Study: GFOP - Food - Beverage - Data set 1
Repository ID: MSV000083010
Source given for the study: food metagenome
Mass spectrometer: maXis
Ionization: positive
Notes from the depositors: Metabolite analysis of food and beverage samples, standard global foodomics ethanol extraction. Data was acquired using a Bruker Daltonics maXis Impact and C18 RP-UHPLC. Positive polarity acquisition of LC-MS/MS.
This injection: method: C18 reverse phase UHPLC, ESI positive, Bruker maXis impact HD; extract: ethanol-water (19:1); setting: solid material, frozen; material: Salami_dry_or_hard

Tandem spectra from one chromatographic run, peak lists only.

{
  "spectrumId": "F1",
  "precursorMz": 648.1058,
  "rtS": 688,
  "m_z": [264.269, 265.274, 282.278, 369.306, 389.248, 621.426, 632.631, 645.542, 646.552, 648.104],
  "intensity": [30, 5, 8, 3, 4, 3, 7, 14, 5, 100]
}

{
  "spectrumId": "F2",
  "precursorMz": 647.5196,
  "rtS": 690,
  "m_z": [264.269, 265.272, 282.276, 369.302, 438.792, 496.324, 505.337, 537.466, 644.617, 645.540],
  "intensity": [100, 16, 14, 10, 10, 8, 10, 8, 8, 31]
}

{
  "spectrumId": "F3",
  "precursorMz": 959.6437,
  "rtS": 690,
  "m_z": [99.081, 200.121, 533.326, 649.421, 707.453, 765.506, 823.544, 957.163, 957.660, 959.638],
  "intensity": [6, 3, 5, 4, 4, 5, 4, 5, 5, 100]
}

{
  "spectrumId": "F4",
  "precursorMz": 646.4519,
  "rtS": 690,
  "m_z": [264.269, 282.280, 370.304, 383.315, 405.295, 537.492, 559.459, 632.084, 632.631, 643.608],
  "intensity": [100, 20, 15, 13, 16, 13, 11, 12, 11, 26]
}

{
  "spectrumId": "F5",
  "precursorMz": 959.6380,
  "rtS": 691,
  "m_z": [87.045, 99.080, 417.251, 475.293, 591.369, 707.450, 788.532, 881.576, 957.667, 959.641],
  "intensity": [5, 4, 5, 4, 4, 5, 4, 4, 4, 100]
}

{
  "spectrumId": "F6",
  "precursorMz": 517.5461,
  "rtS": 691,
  "m_z": [184.072, 515.532, 517.545],
  "intensity": [14, 24, 100]
}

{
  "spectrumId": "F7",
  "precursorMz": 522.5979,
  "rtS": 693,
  "m_z": [184.076, 268.268, 270.313, 381.333, 519.554, 520.581, 522.598],
  "intensity": [10, 3, 4, 3, 6, 16, 100]
}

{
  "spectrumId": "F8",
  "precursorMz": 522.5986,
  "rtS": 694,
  "m_z": [184.074, 270.310, 381.329, 519.557, 520.582, 522.597],
  "intensity": [10, 2, 2, 3, 14, 100]
}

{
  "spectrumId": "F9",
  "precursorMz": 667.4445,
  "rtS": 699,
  "m_z": [186.127, 452.282, 649.407, 651.771, 665.603, 667.443],
  "intensity": [5, 5, 4, 4, 8, 100]
}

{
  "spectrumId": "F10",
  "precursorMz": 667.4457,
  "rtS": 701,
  "m_z": [311.294, 417.243, 438.293, 452.283, 533.335, 651.435, 651.771, 652.096, 665.600, 667.445],
  "intensity": [7, 5, 5, 5, 6, 6, 4, 4, 4, 100]
}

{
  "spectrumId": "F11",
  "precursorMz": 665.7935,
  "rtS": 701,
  "m_z": [117.093, 311.293, 394.241, 409.265, 429.286, 475.292, 533.329, 591.371, 651.443, 651.770],
  "intensity": [56, 67, 63, 54, 49, 52, 53, 49, 90, 100]
}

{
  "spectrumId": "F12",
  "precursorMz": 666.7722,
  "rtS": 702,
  "m_z": [87.044, 311.305, 417.250, 423.764, 510.336, 533.330, 591.369, 649.413, 651.771, 666.769],
  "intensity": [5, 5, 7, 6, 5, 7, 8, 5, 9, 100]
}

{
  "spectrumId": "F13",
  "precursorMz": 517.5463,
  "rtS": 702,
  "m_z": [117.962, 184.070, 514.526, 515.531, 517.545],
  "intensity": [3, 6, 3, 13, 100]
}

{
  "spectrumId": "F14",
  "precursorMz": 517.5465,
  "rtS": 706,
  "m_z": [117.959, 184.074, 270.315, 514.524, 515.394, 515.529, 517.546],
  "intensity": [3, 4, 3, 4, 4, 12, 100]
}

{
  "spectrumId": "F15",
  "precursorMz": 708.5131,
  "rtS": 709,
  "m_z": [495.267, 496.272, 551.330, 552.333, 607.391, 608.394, 644.593, 663.454, 664.460, 708.514],
  "intensity": [60, 15, 93, 37, 100, 49, 9, 82, 39, 8]
}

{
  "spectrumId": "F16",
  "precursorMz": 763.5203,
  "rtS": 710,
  "m_z": [101.071, 120.966, 164.008, 184.074, 185.077, 603.536, 625.520, 723.497, 760.587, 761.606],
  "intensity": [31, 5, 14, 100, 9, 8, 9, 8, 7, 5]
}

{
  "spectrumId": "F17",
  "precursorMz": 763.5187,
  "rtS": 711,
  "m_z": [101.071, 120.968, 164.008, 184.073, 185.077, 603.535, 625.518, 723.492, 760.589, 761.606],
  "intensity": [7, 4, 12, 100, 9, 8, 8, 8, 7, 5]
}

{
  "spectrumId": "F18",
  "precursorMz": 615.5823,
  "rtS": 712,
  "m_z": [613.572, 615.579],
  "intensity": [1, 100]
}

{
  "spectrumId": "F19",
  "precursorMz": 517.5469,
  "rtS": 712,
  "m_z": [184.072, 514.531, 515.398, 515.532, 517.546],
  "intensity": [2, 3, 2, 7, 100]
}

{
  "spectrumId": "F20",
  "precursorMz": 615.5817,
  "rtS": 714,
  "m_z": [613.564, 615.582],
  "intensity": [2, 100]
}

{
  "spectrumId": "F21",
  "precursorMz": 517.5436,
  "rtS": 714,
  "m_z": [115.965, 184.074, 515.533, 517.546],
  "intensity": [4, 4, 11, 100]
}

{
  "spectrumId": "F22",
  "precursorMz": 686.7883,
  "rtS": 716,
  "m_z": [87.044, 394.251, 452.787, 475.294, 510.327, 533.331, 670.775, 671.112, 671.782, 686.791],
  "intensity": [7, 6, 7, 7, 7, 8, 6, 7, 7, 100]
}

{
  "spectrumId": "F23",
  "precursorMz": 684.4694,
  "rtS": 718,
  "m_z": [394.239, 423.267, 452.784, 475.286, 591.374, 615.496, 616.502, 670.786, 671.130, 671.456],
  "intensity": [55, 45, 32, 39, 31, 100, 32, 33, 36, 37]
}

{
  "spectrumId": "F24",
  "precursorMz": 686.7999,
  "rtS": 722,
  "m_z": [389.255, 447.300, 467.309, 525.355, 563.380, 615.496, 616.499, 617.506, 671.124, 686.801],
  "intensity": [4, 5, 4, 4, 3, 10, 6, 4, 4, 100]
}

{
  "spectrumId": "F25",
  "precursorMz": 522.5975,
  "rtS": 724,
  "m_z": [184.072, 270.316, 519.549, 520.575, 522.597],
  "intensity": [4, 3, 8, 10, 100]
}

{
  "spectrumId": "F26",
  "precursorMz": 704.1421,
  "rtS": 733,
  "m_z": [394.246, 417.241, 475.305, 533.322, 539.336, 690.133, 690.803],
  "intensity": [51, 63, 48, 71, 60, 100, 51]
}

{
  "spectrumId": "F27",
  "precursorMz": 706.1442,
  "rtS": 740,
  "m_z": [438.288, 706.144],
  "intensity": [8, 100]
}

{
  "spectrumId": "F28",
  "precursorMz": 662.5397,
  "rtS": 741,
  "m_z": [383.317, 405.298, 411.350, 523.478, 524.475, 545.463, 659.615, 662.540],
  "intensity": [36, 23, 25, 12, 21, 10, 10, 100]
}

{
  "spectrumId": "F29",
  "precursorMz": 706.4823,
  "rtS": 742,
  "m_z": [525.849, 706.479],
  "intensity": [6, 100]
}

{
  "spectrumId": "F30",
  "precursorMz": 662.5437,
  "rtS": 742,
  "m_z": [383.316, 405.300, 411.346, 523.471, 524.477, 545.462, 659.596, 662.538],
  "intensity": [40, 15, 21, 26, 18, 8, 7, 100]
}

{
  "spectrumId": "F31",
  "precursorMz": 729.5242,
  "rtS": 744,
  "m_z": [184.073, 383.311, 661.540, 662.546, 663.546, 685.432, 725.819, 726.155, 727.472, 727.964],
  "intensity": [70, 7, 100, 45, 7, 7, 10, 11, 19, 9]
}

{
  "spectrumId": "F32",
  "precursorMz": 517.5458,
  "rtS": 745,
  "m_z": [256.161, 270.316, 514.525, 515.385, 515.494, 515.532, 517.547],
  "intensity": [1, 3, 2, 2, 2, 3, 100]
}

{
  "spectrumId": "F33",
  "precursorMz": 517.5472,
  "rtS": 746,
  "m_z": [184.073, 270.316, 514.517, 515.407, 515.533, 517.548],
  "intensity": [2, 2, 1, 1, 3, 100]
}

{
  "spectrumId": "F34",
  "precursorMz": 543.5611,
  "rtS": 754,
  "m_z": [540.553, 541.549, 543.562],
  "intensity": [4, 17, 100]
}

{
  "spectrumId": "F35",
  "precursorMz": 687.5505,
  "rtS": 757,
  "m_z": [383.317, 384.316, 409.329, 410.336, 431.305, 577.529, 578.534, 599.500, 617.509, 687.553],
  "intensity": [14, 4, 10, 6, 9, 9, 5, 5, 4, 100]
}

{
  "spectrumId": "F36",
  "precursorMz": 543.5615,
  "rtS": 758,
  "m_z": [540.547, 541.547, 543.563],
  "intensity": [5, 8, 100]
}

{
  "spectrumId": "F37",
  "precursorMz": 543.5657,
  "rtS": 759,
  "m_z": [282.281, 540.553, 541.541, 543.563],
  "intensity": [5, 6, 9, 100]
}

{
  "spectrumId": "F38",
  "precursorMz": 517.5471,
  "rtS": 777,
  "m_z": [184.072, 514.537, 515.353, 515.540, 517.547],
  "intensity": [2, 2, 1, 5, 100]
}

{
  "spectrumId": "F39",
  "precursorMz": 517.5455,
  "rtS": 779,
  "m_z": [184.075, 270.317, 514.535, 515.537, 517.549],
  "intensity": [3, 1, 2, 3, 100]
}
